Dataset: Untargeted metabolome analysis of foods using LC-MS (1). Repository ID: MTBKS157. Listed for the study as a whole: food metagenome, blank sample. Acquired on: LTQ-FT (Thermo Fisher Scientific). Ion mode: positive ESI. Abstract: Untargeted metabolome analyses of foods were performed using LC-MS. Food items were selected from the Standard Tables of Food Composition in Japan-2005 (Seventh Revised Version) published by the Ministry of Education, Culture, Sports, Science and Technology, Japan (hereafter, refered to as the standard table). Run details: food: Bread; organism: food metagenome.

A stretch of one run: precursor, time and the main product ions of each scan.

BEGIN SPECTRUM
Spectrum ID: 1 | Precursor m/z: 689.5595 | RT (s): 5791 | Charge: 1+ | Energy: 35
m/z	rel_int
432.2576	8
433.0291	6
445.1479	16
470.3782	6
490.3633	17
506.6188	9
567.4979	12
601.4066	9
627.1685	7
653.1548	5
671.5341	100
672.5725	28
END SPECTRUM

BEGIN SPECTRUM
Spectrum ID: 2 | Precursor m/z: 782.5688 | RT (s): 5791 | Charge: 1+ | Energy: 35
m/z	rel_int
244.0227	30
262.1261	100
263.2326	19
419.7145	5
449.3889	4
499.2997	11
500.5231	30
502.5974	4
506.0821	7
508.7686	10
518.6853	17
522.4310	12
544.3350	3
551.9031	4
576.3192	7
599.5969	16
607.5074	26
614.8155	8
616.8301	6
640.3983	9
641.5413	7
665.4478	13
674.7264	12
715.2949	7
723.5754	8
734.0298	14
738.6663	9
755.1425	12
END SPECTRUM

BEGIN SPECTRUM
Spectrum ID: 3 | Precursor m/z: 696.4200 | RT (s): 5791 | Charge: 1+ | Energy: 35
m/z	rel_int
265.2372	4
643.2609	27
661.3022	100
679.2296	6
END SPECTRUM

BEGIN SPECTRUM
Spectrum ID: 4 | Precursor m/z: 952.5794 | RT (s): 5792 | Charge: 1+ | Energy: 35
m/z	rel_int
313.1360	4
329.2888	13
355.2931	3
397.0960	4
403.0991	2
463.1081	3
471.1787	3
477.3208	25
520.8404	4
523.1904	5
567.3047	5
593.1630	5
611.2320	2
653.2578	6
696.8636	2
714.8847	3
727.2901	8
741.5789	6
743.3297	3
787.4354	5
829.2673	10
831.2772	53
847.3011	5
891.0196	3
891.6429	11
917.5326	3
935.3328	100
936.0017	7
END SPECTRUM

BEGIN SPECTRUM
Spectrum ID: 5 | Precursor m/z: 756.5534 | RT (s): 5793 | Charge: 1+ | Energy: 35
m/z	rel_int
483.4301	83
497.4719	92
533.0638	64
578.1774	70
614.1752	100
633.6266	36
677.9768	41
704.4754	82
711.5845	40
727.3675	26
END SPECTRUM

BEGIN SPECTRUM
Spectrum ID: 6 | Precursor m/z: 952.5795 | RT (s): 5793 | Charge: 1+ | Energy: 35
m/z	rel_int
311.2501	5
329.1654	12
353.1735	5
357.1753	3
371.1686	4
373.4298	3
396.7893	4
401.2906	5
417.1788	6
477.2193	7
521.0038	3
548.9884	3
565.6672	3
567.3608	5
697.2529	2
727.2897	4
743.5405	5
787.4891	3
831.4059	28
891.2121	3
935.2903	100
END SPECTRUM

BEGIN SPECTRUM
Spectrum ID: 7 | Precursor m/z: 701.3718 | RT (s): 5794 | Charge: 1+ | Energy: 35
m/z	rel_int
289.1466	23
363.0626	3
371.2205	5
389.2534	100
390.1404	9
445.1895	11
463.1797	13
509.4706	2
583.5042	46
584.3878	7
601.4846	82
602.4478	12
641.4266	2
682.9429	15
683.5573	39
684.4924	21
END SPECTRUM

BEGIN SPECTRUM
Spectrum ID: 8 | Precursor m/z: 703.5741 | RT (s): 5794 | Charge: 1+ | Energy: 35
m/z	rel_int
221.1563	2
289.2598	9
290.0774	3
364.4081	6
389.2633	16
390.1423	15
391.2064	3
446.5020	2
447.3139	2
479.4618	2
543.6334	3
562.6302	8
584.4547	21
585.5007	4
602.5403	10
604.3082	3
621.3414	5
626.5428	14
628.4936	3
632.5947	2
634.5868	3
638.8746	5
667.1550	5
675.1208	2
684.8336	37
685.5955	100
686.5352	3
END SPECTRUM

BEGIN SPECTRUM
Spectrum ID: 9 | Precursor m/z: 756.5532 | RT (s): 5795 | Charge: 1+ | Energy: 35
m/z	rel_int
255.0379	5
261.7528	37
347.3026	9
353.9463	15
473.5301	11
478.5427	7
496.2921	52
500.7141	28
518.4286	24
520.2615	21
573.4843	7
590.6514	14
593.7321	12
614.7435	100
615.7717	12
626.6867	10
673.2999	6
689.5510	13
697.8862	32
711.9592	14
721.7414	8
738.7529	26
739.3837	8
END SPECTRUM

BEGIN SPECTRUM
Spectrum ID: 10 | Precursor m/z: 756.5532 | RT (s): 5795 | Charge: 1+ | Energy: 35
m/z	rel_int
215.9969	17
261.8784	16
399.7033	22
445.3922	45
479.5149	78
500.5479	100
514.6727	26
517.0723	44
523.3040	25
577.6482	14
585.5546	36
615.5596	48
616.5817	46
711.7350	91
715.6763	17
728.8088	25
736.4161	46
739.2560	18
739.9475	74
END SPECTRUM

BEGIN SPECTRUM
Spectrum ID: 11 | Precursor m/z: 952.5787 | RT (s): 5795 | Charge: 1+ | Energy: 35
m/z	rel_int
329.2287	12
352.8655	5
373.1216	3
397.3151	2
477.1434	13
505.0756	3
507.3294	3
521.2321	7
551.4054	2
593.2802	2
611.3764	4
627.1265	2
637.3928	4
697.6759	2
699.5184	3
727.3388	3
831.2623	52
891.1256	2
935.3176	100
END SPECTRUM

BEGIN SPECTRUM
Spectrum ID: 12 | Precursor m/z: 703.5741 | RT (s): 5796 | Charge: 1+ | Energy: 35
m/z	rel_int
289.2182	10
339.9586	2
364.2587	7
365.1732	2
371.9883	7
373.3358	4
389.2206	16
390.3711	15
391.2569	4
436.2437	5
446.3404	6
447.0424	2
464.3903	3
465.2869	7
510.3641	3
551.2389	3
561.4070	5
577.4227	3
583.3315	5
584.2570	4
601.9236	6
602.5676	8
603.5734	16
626.4573	10
667.1090	7
685.1016	47
685.7176	100
END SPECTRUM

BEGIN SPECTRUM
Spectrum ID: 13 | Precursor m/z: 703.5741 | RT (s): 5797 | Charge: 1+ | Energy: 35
m/z	rel_int
390.2197	4
391.3680	3
408.7217	2
465.1413	5
521.4614	4
563.5432	12
604.6506	2
626.7463	6
660.9272	3
685.4344	100
686.5473	35
END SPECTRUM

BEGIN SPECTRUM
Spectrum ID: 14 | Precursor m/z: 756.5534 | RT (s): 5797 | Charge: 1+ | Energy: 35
m/z	rel_int
262.2857	19
364.2968	17
368.9443	24
373.9673	17
437.4079	16
453.3663	38
458.1320	24
478.4227	55
494.3945	23
495.3911	23
496.6010	20
500.5012	14
547.2453	10
564.9444	34
579.6118	20
587.8947	15
615.5706	88
621.1606	10
643.1668	36
656.0239	14
661.6010	25
675.3067	15
699.6855	31
707.5278	100
712.5792	19
716.9914	18
721.1186	13
738.7159	37
END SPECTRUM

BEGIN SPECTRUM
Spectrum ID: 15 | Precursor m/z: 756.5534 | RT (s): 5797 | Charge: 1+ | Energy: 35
m/z	rel_int
248.9096	45
500.2562	100
565.8740	74
576.3573	81
579.9442	54
END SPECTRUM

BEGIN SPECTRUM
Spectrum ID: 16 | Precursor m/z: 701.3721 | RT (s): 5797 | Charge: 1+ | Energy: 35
m/z	rel_int
270.8544	3
289.1275	31
363.3741	5
371.2380	3
389.1437	93
390.0942	12
427.1503	3
445.1620	10
453.3602	7
463.3248	13
464.3054	4
509.6724	3
527.6423	3
565.6786	2
572.6729	3
583.3983	52
601.4308	100
602.4732	12
683.4407	71
684.6004	21
END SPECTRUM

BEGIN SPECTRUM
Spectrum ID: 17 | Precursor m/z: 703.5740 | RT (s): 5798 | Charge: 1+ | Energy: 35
m/z	rel_int
272.3328	4
311.9249	3
351.4207	3
371.3707	4
389.3114	5
390.1703	4
411.1627	3
447.6903	2
448.5184	2
524.7142	4
562.5376	4
563.5223	18
578.6990	3
585.6838	3
603.4620	12
626.4862	3
627.3853	3
665.5054	2
685.4178	100
686.4894	34
687.1733	2
END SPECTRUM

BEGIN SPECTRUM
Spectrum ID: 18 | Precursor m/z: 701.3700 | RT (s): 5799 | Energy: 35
m/z	rel_int
271.0912	4
289.1415	27
290.2594	2
371.0999	2
389.1338	100
390.2255	10
445.1982	11
453.4291	2
463.2346	19
527.5886	2
583.4554	70
584.4826	2
601.4476	95
602.5502	13
641.2728	5
683.4474	82
684.5263	17
END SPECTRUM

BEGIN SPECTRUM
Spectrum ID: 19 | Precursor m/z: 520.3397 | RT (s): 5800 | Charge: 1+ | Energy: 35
m/z	rel_int
184.0995	20
502.4145	100
END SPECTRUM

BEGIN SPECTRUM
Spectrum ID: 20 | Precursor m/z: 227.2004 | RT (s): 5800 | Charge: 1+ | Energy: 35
m/z	rel_int
129.0093	3
143.0317	6
157.0098	6
171.0465	5
185.0337	2
191.1490	27
209.1590	100
END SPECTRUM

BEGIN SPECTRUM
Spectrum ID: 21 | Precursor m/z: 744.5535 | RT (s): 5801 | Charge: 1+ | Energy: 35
m/z	rel_int
340.4126	3
603.9485	35
604.5859	100
727.5253	3
END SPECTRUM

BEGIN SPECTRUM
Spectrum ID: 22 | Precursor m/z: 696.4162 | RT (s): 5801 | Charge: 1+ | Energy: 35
m/z	rel_int
644.4040	33
662.1650	100
662.9124	4
END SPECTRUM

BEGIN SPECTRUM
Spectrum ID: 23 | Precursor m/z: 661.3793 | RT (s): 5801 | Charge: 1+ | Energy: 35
m/z	rel_int
231.0850	7
274.9927	2
287.0533	6
367.2665	3
387.3344	11
396.4072	4
411.3744	3
413.4642	14
469.4438	7
543.2800	9
570.5370	2
625.5584	4
643.4399	100
END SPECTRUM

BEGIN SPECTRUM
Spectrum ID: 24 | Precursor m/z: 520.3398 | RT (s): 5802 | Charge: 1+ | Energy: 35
m/z	rel_int
184.0709	15
502.4610	100
END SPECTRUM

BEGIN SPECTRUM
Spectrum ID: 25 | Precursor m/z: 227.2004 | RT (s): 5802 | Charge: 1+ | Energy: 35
m/z	rel_int
129.0808	2
142.9799	6
157.0324	4
171.0970	4
185.1428	2
191.1551	25
209.1113	100
END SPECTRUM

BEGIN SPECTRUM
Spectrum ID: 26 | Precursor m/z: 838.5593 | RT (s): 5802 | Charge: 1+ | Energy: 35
m/z	rel_int
653.4762	100
688.4621	2
END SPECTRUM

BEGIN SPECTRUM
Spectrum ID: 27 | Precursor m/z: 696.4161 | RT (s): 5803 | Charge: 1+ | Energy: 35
m/z	rel_int
643.3647	6
644.4404	23
661.3735	23
662.3510	100
END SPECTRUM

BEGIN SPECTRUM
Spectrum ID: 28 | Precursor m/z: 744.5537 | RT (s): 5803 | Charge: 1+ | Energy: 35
m/z	rel_int
603.4193	6
604.6232	100
END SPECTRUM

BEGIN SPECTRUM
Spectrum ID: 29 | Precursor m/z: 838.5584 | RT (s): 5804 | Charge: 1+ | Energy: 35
m/z	rel_int
424.3079	2
619.4667	3
653.5721	100
668.6468	2
676.6743	3
728.8211	4
740.7008	2
806.3776	4
END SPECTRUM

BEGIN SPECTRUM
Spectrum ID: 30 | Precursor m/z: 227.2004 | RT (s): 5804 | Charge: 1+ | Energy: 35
m/z	rel_int
129.0705	2
143.0304	5
157.0763	5
171.0638	4
191.1111	25
209.1854	100
END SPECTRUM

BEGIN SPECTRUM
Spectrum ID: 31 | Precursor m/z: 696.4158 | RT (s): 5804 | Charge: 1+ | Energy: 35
m/z	rel_int
643.3793	11
644.4551	24
661.2654	32
662.2996	100
679.6830	2
END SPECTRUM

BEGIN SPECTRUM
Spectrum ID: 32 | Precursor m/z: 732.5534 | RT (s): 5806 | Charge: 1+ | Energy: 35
m/z	rel_int
577.6042	4
591.5187	100
END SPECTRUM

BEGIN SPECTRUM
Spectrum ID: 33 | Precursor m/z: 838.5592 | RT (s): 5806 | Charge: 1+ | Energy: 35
m/z	rel_int
589.8425	2
653.5983	100
740.7172	3
761.8979	2
820.3764	3
END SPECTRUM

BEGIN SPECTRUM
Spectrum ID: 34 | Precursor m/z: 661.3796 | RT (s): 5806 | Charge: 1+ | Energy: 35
m/z	rel_int
291.0284	3
331.1095	9
387.1096	14
405.2793	8
413.2985	5
425.1890	6
491.4805	3
543.4588	8
643.4542	100
END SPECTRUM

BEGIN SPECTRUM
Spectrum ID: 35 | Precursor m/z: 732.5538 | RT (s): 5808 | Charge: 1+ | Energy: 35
m/z	rel_int
577.5624	6
591.5239	100
END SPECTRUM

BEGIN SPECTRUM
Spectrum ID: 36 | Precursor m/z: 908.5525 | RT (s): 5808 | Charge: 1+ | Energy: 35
m/z	rel_int
311.3209	2
329.2358	8
353.0323	5
373.2472	3
477.2988	15
523.2280	2
683.2910	6
697.0573	4
699.2150	3
743.1826	4
787.3482	53
802.9596	2
847.2706	4
890.2079	3
891.2971	100
END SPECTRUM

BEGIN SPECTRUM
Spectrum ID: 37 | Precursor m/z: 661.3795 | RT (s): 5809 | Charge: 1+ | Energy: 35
m/z	rel_int
249.1379	3
313.2946	12
317.2713	3
349.4150	4
387.1774	13
405.3700	11
469.5112	9
487.1645	3
520.3735	3
543.3652	2
590.9474	4
643.3222	100
END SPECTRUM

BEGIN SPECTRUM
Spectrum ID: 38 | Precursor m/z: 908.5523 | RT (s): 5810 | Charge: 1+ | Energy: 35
m/z	rel_int
311.2480	2
313.2151	2
329.2932	12
353.0587	2
373.3649	3
401.3240	3
415.1983	4
463.4088	2
477.3610	10
520.9614	4
523.1479	3
655.3832	4
683.4244	5
697.0444	2
699.2652	3
743.3734	3
785.3664	3
787.2380	46
891.2380	100
891.8826	4
END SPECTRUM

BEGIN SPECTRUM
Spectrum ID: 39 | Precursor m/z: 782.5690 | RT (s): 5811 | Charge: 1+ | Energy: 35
m/z	rel_int
262.1099	34
263.2626	21
315.0542	30
337.2694	66
401.1943	46
460.4136	29
468.8712	43
503.5809	77
522.3192	46
537.6984	28
574.5543	45
642.5483	100
651.3266	28
706.5779	77
726.8633	14
734.5585	63
736.5607	57
765.7924	26
END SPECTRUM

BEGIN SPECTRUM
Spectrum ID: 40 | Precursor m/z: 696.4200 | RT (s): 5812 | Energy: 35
m/z	rel_int
643.4366	26
660.7815	15
661.3983	100
END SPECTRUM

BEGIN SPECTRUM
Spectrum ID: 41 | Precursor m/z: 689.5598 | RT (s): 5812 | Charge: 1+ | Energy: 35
m/z	rel_int
311.0291	3
357.2596	4
376.4395	2
383.2802	2
403.4566	3
410.3751	4
425.5033	5
431.4111	2
433.4426	6
561.4846	2
568.0281	2
579.8633	2
612.5640	6
640.1831	3
657.6249	5
671.5944	100
END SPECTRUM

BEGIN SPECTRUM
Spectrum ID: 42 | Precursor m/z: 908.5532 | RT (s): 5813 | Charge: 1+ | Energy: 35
m/z	rel_int
309.1952	3
329.2779	6
373.2430	3
477.2667	14
523.2318	2
609.1826	3
627.0797	3
655.1110	2
683.1495	8
699.0795	2
743.2072	4
787.3176	46
803.3172	5
846.9749	2
890.6009	7
891.3572	100
END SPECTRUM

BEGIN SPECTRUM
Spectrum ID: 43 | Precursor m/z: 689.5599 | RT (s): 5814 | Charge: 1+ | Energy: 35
m/z	rel_int
301.2353	3
364.2773	6
373.2194	5
412.4090	13
414.2692	5
415.3724	6
426.9767	6
432.4964	11
464.3315	5
478.5011	6
514.3869	6
517.6727	3
527.4670	13
547.6815	5
551.4871	9
572.5320	7
587.4601	6
601.2556	5
601.9815	9
603.6147	3
612.1468	13
654.0948	3
658.2653	19
671.4976	100
672.2498	3
END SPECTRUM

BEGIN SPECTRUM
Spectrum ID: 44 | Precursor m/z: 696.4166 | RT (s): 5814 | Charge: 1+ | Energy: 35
m/z	rel_int
643.4728	21
661.2708	100
END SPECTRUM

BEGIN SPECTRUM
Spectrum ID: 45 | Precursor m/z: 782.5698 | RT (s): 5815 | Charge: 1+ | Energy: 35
m/z	rel_int
244.1198	3
262.0741	100
263.1285	11
285.0286	36
309.2622	9
310.1381	4
327.0012	5
500.4865	12
522.6917	21
543.6873	5
561.5882	8
575.8967	2
577.9075	5
588.3459	4
601.4593	5
641.6418	4
643.5229	7
718.6671	11
725.4283	9
732.6266	4
737.2918	13
763.8812	43
764.5311	7
766.5839	7
END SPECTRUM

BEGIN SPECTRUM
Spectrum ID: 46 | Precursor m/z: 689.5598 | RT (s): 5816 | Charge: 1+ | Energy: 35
m/z	rel_int
298.1328	3
307.3190	4
311.0143	5
336.1550	6
361.1725	7
433.2156	3
456.3166	3
490.8429	4
519.4575	3
524.2833	3
527.7182	3
537.1078	3
547.6119	4
556.5516	4
567.3566	7
571.3829	7
572.8127	5
575.3529	8
587.2840	8
601.5901	9
617.9144	4
627.3318	3
629.3110	7
640.6092	3
643.2783	5
653.4864	4
670.8687	18
671.6458	100
END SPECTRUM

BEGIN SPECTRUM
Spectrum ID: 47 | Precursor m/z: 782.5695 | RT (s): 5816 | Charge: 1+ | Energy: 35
m/z	rel_int
243.8109	8
245.0046	19
262.1097	100
500.6056	8
504.6733	10
518.4158	18
520.3812	5
545.6255	15
601.7335	4
627.5336	6
640.7065	9
646.6116	5
688.4619	3
694.0372	15
715.4275	5
723.5982	8
738.4078	4
747.6470	5
755.8033	6
765.7404	10
END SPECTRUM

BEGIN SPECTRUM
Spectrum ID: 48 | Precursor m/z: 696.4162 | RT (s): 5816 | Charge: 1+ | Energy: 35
m/z	rel_int
643.4231	21
661.2318	100
679.1777	2
END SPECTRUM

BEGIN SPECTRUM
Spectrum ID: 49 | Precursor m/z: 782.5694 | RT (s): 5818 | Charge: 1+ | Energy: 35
m/z	rel_int
227.1057	13
261.9966	100
263.2559	59
339.1346	10
395.3668	13
419.3363	30
465.6863	6
500.5508	34
502.4510	34
504.2913	15
521.7301	28
568.2426	13
579.9288	29
588.5928	11
599.2173	7
601.5864	64
605.7096	35
615.5579	10
627.5935	15
640.9925	18
678.5982	8
695.0936	25
714.5941	9
723.5466	10
729.5343	21
746.2996	41
764.5497	31
776.2869	8
END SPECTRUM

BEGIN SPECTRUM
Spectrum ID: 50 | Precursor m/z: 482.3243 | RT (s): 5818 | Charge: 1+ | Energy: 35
m/z	rel_int
169.9052	17
269.1635	3
313.2576	7
327.2921	3
343.2258	6
423.2256	11
464.3152	100
465.2284	2
END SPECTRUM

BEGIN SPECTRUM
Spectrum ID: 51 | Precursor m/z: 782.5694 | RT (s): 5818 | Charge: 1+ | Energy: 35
m/z	rel_int
262.1507	84
262.9891	14
351.4200	35
431.4973	27
439.1437	8
446.3683	12
488.3602	9
495.4655	15
501.5611	40
523.3639	25
538.4164	18
540.4253	24
576.6366	7
600.4485	22
605.7009	20
724.0531	54
725.2786	83
725.9713	22
741.6130	48
745.4434	14
747.1770	10
748.7081	25
765.2899	100
774.6556	19
END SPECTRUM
